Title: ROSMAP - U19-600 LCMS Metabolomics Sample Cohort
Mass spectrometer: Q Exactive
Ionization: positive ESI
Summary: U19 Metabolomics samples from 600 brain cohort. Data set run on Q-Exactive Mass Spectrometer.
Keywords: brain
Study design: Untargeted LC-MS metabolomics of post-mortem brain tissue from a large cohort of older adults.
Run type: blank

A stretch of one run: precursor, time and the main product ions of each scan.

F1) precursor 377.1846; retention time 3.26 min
strong (>30%): 377.1851
medium (5-30%): 74.0970 97.0651 99.0444 340.8982 370.8706
weak (<5%): 80.0964 82.9810 103.9180 138.0334 139.9179 158.8997 213.1119 322.1736

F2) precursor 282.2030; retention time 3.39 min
strong (>30%): 282.2035
medium (5-30%): 74.0971 81.0704 83.0860 123.0805 131.9337 256.1215
weak (<5%): 56.0596 70.9683 87.0077

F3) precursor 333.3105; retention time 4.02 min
strong (>30%): 69.0313 71.0861 80.9484 81.0703 90.9770 95.0859 109.1016 120.9248 123.0805 124.1521 128.9535 145.1152 179.2243 186.8381 203.9949 212.8134 226.2679 242.1090

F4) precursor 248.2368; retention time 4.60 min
strong (>30%): 248.2368
medium (5-30%): 124.0869 125.0902
weak (<5%): 90.9770 111.0208 125.0842 130.9500 157.0642 157.1230 175.8512

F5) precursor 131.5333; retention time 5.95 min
strong (>30%): 88.0046 89.0024 97.0098 115.9642
medium (5-30%): 77.9992 87.0045 98.0076 100.0142 113.9638 117.9596
weak (<5%): 86.0968 116.9720

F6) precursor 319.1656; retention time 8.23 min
strong (>30%): 319.1659
medium (5-30%): 90.9770 184.8886 252.8760
weak (<5%): 182.8940 213.1129 278.1391

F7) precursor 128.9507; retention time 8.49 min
strong (>30%): 87.0045 113.9638
medium (5-30%): 77.9993 86.0068 96.0096
weak (<5%): 111.9685

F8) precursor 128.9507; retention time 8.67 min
strong (>30%): 87.0045 113.9638
medium (5-30%): 77.9993 86.0068 96.0096
weak (<5%): 111.9685
